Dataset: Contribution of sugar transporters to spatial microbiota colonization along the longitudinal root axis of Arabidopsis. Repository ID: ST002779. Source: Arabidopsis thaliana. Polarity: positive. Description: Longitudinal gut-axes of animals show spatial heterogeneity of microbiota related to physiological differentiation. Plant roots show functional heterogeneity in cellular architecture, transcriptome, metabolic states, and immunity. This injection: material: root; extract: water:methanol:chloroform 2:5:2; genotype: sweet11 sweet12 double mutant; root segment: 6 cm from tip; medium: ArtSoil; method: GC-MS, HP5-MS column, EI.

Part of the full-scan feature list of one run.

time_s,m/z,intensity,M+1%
1023,229.1,4.9e3,-
1023,101.0,4.5e3,-
1023,285.2,4.4e3,29
1023,154.1,4.3e3,-
1023,283.2,4.3e3,26
1023,115.0,4.2e3,-
1023,223.1,3.9e3,-
1023,125.0,3.8e3,-
1023,123.1,3.4e3,-
1023,91.0,3.1e3,-
1023,86.0,3.1e3,-
1023,87.0,2.9e3,-
1023,139.1,2.1e3,-
1023,88.0,1.8e3,-
1023,169.0,1.6e3,-
1023,163.0,1.5e3,-
1023,200.1,1.5e3,-
1023,245.1,1.5e3,-
1023,151.1,1.2e3,-
1023,325.1,1.1e3,-
1023,175.0,1.1e3,-
1023,122.1,1.0e3,-
1023,265.1,9.1e2,-
1023,135.1,6.9e3,13
1023,327.2,6.7e3,30
1023,70.1,6.5e3,-
1023,255.1,6.1e3,30
1023,174.0,4.7e3,-
1023,311.2,4.6e3,-
1023,96.0,4.5e3,-
1023,213.1,4.4e3,21
1023,157.0,4.3e3,-
1023,355.3,4.3e3,-
1023,68.1,4.1e3,-
1023,244.1,3.6e3,-
1023,269.1,3.6e3,-
1023,339.2,3.4e3,-
1023,110.0,3.2e3,-
1023,210.1,2.9e3,-
1023,230.1,2.3e3,-
1023,113.0,2.3e3,-
1023,155.0,2.2e3,-
1023,168.0,2.2e3,-
1023,140.0,2.0e3,-
1023,216.1,2.0e3,-
1023,189.0,2.0e3,-
1023,181.1,1.9e3,-
1023,153.1,1.8e3,-
1023,312.2,1.7e3,-
1023,177.0,1.5e3,-
1023,102.0,1.5e3,-
1023,224.1,1.4e3,-
1023,195.0,1.4e3,-
1023,94.0,1.3e3,-
1023,237.2,1.3e3,-
1023,124.0,1.3e3,-
1023,205.0,1.2e3,-
1023,165.0,1.0e3,-
1023,196.1,1.0e3,-
1023,152.0,9.0e2,-
1023,65.0,8.8e2,-
1024,107.0,4.6e3,-
1024,266.1,1.6e3,-
1024,141.0,1.5e3,-
1024,150.9,1.2e3,-
1024,247.1,1.1e3,-
1024,92.0,1.1e3,-
1024,292.0,1.1e3,-
1025,291.1,2.6e3,-
1025,221.1,1.0e3,-
1025,497.0,1.1e3,-
1025,306.1,1.1e3,-
1025,211.0,7.1e3,18
1025,191.0,5.5e3,-
1025,217.1,3.3e3,-
1025,369.1,2.6e3,-
1025,345.1,1.9e3,-
1025,192.0,1.5e3,-
1025,370.1,1.2e3,-
1025,256.0,9.1e2,-
1026,204.0,3.2e3,-
1026,422.1,2.9e3,35
1026,398.1,2.7e3,43
1026,318.1,2.1e3,-
1026,305.1,2.0e3,-
1026,225.0,1.7e3,-
1026,407.1,1.4e3,35
1026,373.0,1.2e3,38
1026,497.2,1.1e3,36
1026,190.0,9.9e2,-
1026,589.2,9.4e2,37
1026,239.0,1.9e3,-
1026,193.0,1.6e3,-
1026,394.1,1.3e3,-
1026,308.0,1.3e3,34
1026,142.0,1.2e3,-
1026,387.1,1.2e3,-
1026,433.1,1.2e3,-
1026,389.0,9.0e2,37
1026,231.0,8.8e2,-
1026,270.0,2.2e3,-
1026,587.2,2.1e3,50
1026,432.1,9.6e2,-
1027,258.0,1.4e3,-
1027,158.0,1.1e3,-
1027,170.0,1.0e3,-
1027,100.0,3.6e3,-
1027,218.0,2.7e3,-
1027,155.0,2.4e3,-
1027,210.0,2.0e3,-
1027,184.0,1.9e3,-
1027,154.0,1.9e3,-
1027,259.1,1.8e3,-
1027,274.1,1.7e3,-
1027,114.0,1.5e3,-
1027,139.0,1.3e3,-
1027,426.1,1.3e3,44
1027,102.0,1.2e3,-
1027,143.9,9.0e2,-
1027,139.9,8.8e2,-
1027,128.0,6.5e3,-
1027,183.1,6.0e3,-
1027,325.1,6.0e3,36
1027,297.0,2.0e3,-
1027,324.1,1.8e3,-
1027,516.2,1.8e3,40
1027,216.0,1.5e3,-
1027,488.2,1.4e3,43
1027,346.1,1.2e3,-
1027,172.0,1.0e3,-
1027,347.1,1.0e3,34
1027,188.0,1.0e3,-
1027,182.0,1.0e3,-
1027,531.2,9.9e2,39
1028,331.1,1.5e3,-
1031,282.0,9.2e2,-
1032,335.1,1.9e3,32
1032,305.1,1.6e3,-
1032,393.1,1.0e3,-
1032,103.0,7.0e3,15
1032,334.1,4.8e3,-
1032,172.0,2.4e3,-
1032,221.0,2.1e3,-
1032,364.1,1.2e3,-
1032,173.0,9.8e2,-
1032,394.1,2.1e3,37
1032,189.0,1.2e3,-
1032,235.0,8.9e2,27
1036,119.0,9.1e2,-
1037,324.9,1.2e3,31
1037,295.1,3.3e3,-
1037,282.0,3.2e3,-
1037,342.0,1.5e3,-
1037,296.0,1.2e3,-
1037,415.0,1.7e3,-
1037,401.0,1.6e3,43
1037,503.1,1.3e3,-
1037,205.0,1.3e3,-
1037,369.0,1.1e3,-
1037,342.9,9.6e2,-
1038,341.0,3.9e3,-
1038,267.0,2.2e3,-
1038,283.0,2.0e3,-
1038,326.9,1.8e3,34
1038,343.0,1.4e3,-
1038,265.0,1.1e3,-
1038,416.0,8.8e2,-
1039,174.0,9.2e2,-
1039,152.1,1.7e3,-
1040,284.1,4.0e3,22
1040,123.0,1.1e3,-
1040,70.0,2.4e3,-
1043,331.1,1.5e3,-
1043,368.1,1.3e3,-
1043,119.0,1.2e3,-
1043,218.1,6.5e3,-
1043,219.0,1.8e3,-
1043,220.0,9.0e2,-
1043,116.0,3.5e3,-
1043,161.0,1.9e3,-
1043,88.9,1.1e3,-
1044,101.0,1.8e3,-
1044,118.0,1.3e3,-
1052,128.0,1.1e3,-
1053,393.1,1.2e3,-
1054,203.0,1.7e3,-
1054,98.0,2.1e3,-
1054,85.0,1.3e3,-
1055,194.0,1.0e3,-
1055,66.9,1.4e3,-
1056,218.0,1.1e3,-
1056,342.1,1.6e3,-
1057,319.1,1.2e3,-
1057,165.0,1.7e3,-
1057,156.0,1.2e3,-
1058,290.1,2.7e3,-
1058,205.1,1.1e3,-
1058,291.0,9.5e2,-
1061,223.0,9.5e2,-
1062,295.0,2.2e3,-
1062,369.1,1.5e3,31
1062,222.0,1.5e3,-
1062,221.1,3.9e3,-
1066,203.0,1.5e3,-
1068,204.0,2.7e3,-
1069,218.0,1.4e3,-
1069,217.1,5.3e3,-
1070,315.1,5.7e3,35
1070,299.0,4.5e3,30
1070,357.1,1.7e3,32
1070,387.1,4.1e3,33
1070,247.0,1.6e3,27
1070,157.0,1.1e3,-
1070,160.0,1.0e3,-
1071,203.0,1.4e3,-
1074,89.0,1.2e3,-
1075,116.0,1.4e3,-
1075,217.1,4.7e3,-
1075,247.0,3.7e3,24
1075,357.1,2.8e3,32
1075,157.0,1.8e3,-
1075,210.9,1.3e3,-
1075,471.1,1.1e3,42
1075,129.0,3.4e3,-
1075,315.0,3.4e3,26
1075,160.0,3.3e3,-
1075,204.0,2.0e3,-
1075,161.0,1.6e3,-
1075,314.0,1.5e3,-
1075,218.0,1.4e3,-
1075,203.0,1.2e3,-
1075,230.1,9.9e2,-
1075,142.9,9.6e2,-
1075,231.0,8.8e2,-
1075,331.0,1.5e3,-
1075,101.0,1.4e3,-
1075,189.0,9.6e2,-
1081,83.0,1.0e3,-
1081,285.2,2.3e3,20
1081,267.1,1.4e3,-
1081,71.0,1.3e3,-
1081,185.0,1.1e3,-
1081,245.0,1.4e3,28
1081,417.1,1.3e3,38
1081,205.0,1.2e3,-
1081,284.1,9.0e2,-
1083,315.0,1.3e3,-
1083,299.0,2.5e3,29
1083,387.1,2.2e3,37
1083,357.0,9.6e2,-
1087,70.0,1.5e3,-
1088,343.1,9.3e2,-
1091,204.1,2.7e3,-
1091,292.0,1.0e3,-
1091,305.0,1.0e3,-
1092,239.1,3.5e3,25
1094,401.9,8.8e2,-
1094,267.9,1.3e3,-
1094,341.0,6.0e3,37
1094,267.0,3.1e3,-
1094,192.0,1.5e3,-
1094,268.9,9.4e2,-
1094,280.0,9.1e2,-
1094,295.1,5.4e3,31
1094,505.1,3.2e3,40
1094,205.1,3.0e3,-
1094,415.0,2.6e3,-
1094,401.0,2.6e3,-
1094,326.9,2.4e3,-
1094,264.9,2.0e3,-
1094,324.9,1.4e3,-
1094,145.0,1.4e3,-
1094,398.9,1.4e3,-
1094,279.0,1.3e3,-
1094,461.0,1.3e3,42
1094,206.1,1.2e3,-
1094,219.0,1.1e3,-
1094,338.9,1.1e3,32
1095,431.1,5.2e3,38
1095,369.1,2.5e3,40
1095,262.1,1.6e3,-
1095,421.1,1.4e3,36
1095,416.0,1.2e3,-
1095,475.0,1.0e3,45
1095,331.1,2.8e3,-
1095,307.1,2.0e3,28
1095,433.1,1.6e3,35
1095,305.0,1.1e3,-
1095,191.0,5.5e3,-
1095,217.1,5.2e3,-
1095,319.1,1.8e3,33
1095,218.0,1.5e3,-
1095,259.0,1.4e3,-
1095,84.0,1.2e3,-
1095,332.1,1.1e3,-
1095,99.9,1.0e3,-
1095,189.0,9.6e2,-
1097,95.0,1.2e3,-
1101,66.9,1.8e3,-
1102,116.0,1.2e3,-
1102,117.0,3.9e3,-
1102,132.0,2.7e3,-
1102,145.0,1.5e3,-
1102,369.3,2.5e3,-
1102,218.0,1.6e3,-
1103,404.0,9.6e2,-
1109,204.0,2.2e3,-
1109,182.0,9.8e2,-
1109,318.0,9.4e2,-
1111,107.9,9.5e2,-
1111,331.1,1.5e3,-
1111,197.0,1.5e3,24
1111,233.0,9.0e2,-
1113,315.1,5.2e3,28
1113,299.0,4.7e3,28
1113,387.1,2.3e3,39
1113,182.0,8.9e2,-
1113,319.1,2.7e3,-
1113,389.0,1.4e3,-
1113,343.0,1.1e3,38
1114,217.0,4.0e3,-
1114,320.1,1.3e3,-
1114,305.1,9.6e2,-
1115,105.0,2.0e3,-
1115,201.0,9.7e2,-
1116,245.0,8.8e2,-
1116,243.0,1.0e3,-
1118,221.1,5.5e3,24
1118,295.1,2.4e3,31
1118,369.1,1.8e3,28
1123,129.0,2.0e3,-
1126,430.2,3.0e3,43
1126,205.0,2.1e3,-
1126,361.1,1.2e3,-
1127,360.1,2.8e3,-
1127,520.2,1.6e3,52
1127,245.0,1.2e3,-
1127,193.0,1.4e3,-
1129,135.0,1.1e3,-
1129,113.0,8.8e2,-
1132,66.9,1.3e3,-
1134,165.1,3.5e3,19
1134,408.3,8.8e2,-
1136,211.1,1.1e3,-
1137,361.1,1.4e3,39
1140,205.0,3.9e3,-
1140,243.0,9.7e2,-
1141,130.0,2.6e3,-
1141,206.1,1.6e3,-
1141,215.0,9.4e2,-
1142,245.0,1.4e3,-
1142,155.0,1.0e3,-
1142,363.2,3.4e3,33
1142,189.0,1.3e3,-
1142,157.0,1.3e3,-
1142,257.0,1.0e3,-
1142,273.1,3.7e3,29
1142,218.1,2.2e3,-
1142,231.1,2.0e3,-
1142,219.0,1.3e3,-
1142,82.9,1.0e3,-
1143,319.1,1.5e3,-
1143,383.3,1.5e3,31
1143,183.0,1.0e3,-
1143,143.0,1.4e3,-
1144,161.0,1.5e3,-
1144,116.0,2.4e3,-
1144,117.0,6.8e3,16
1146,289.1,1.5e3,21
1146,184.0,9.1e2,-
1146,172.1,3.7e3,-
1146,129.0,2.4e3,-
1146,169.0,2.3e3,-
1146,243.1,2.1e3,-
1146,200.0,1.5e3,-
1146,319.1,1.4e3,-
1146,156.0,1.3e3,-
1146,100.0,1.2e3,-
1146,219.0,1.2e3,-
1146,84.0,1.1e3,-
1146,173.0,1.0e3,-
1146,217.1,7.1e3,-
1146,271.0,2.1e3,-
1146,331.0,1.2e3,-
1147,218.1,1.9e3,-
1147,82.0,1.2e3,-
1147,206.0,1.1e3,-
1147,279.0,1.8e3,-
1147,359.0,1.0e3,-
1147,458.9,9.3e2,39
1148,504.1,5.6e3,-
1148,267.0,4.9e3,-
1148,326.9,4.0e3,31
1148,401.0,3.4e3,43
1148,265.0,2.5e3,-
1148,370.1,1.7e3,-
1148,145.1,1.5e3,-
1148,417.0,1.5e3,35
1148,371.1,1.5e3,-
1148,339.0,1.4e3,-
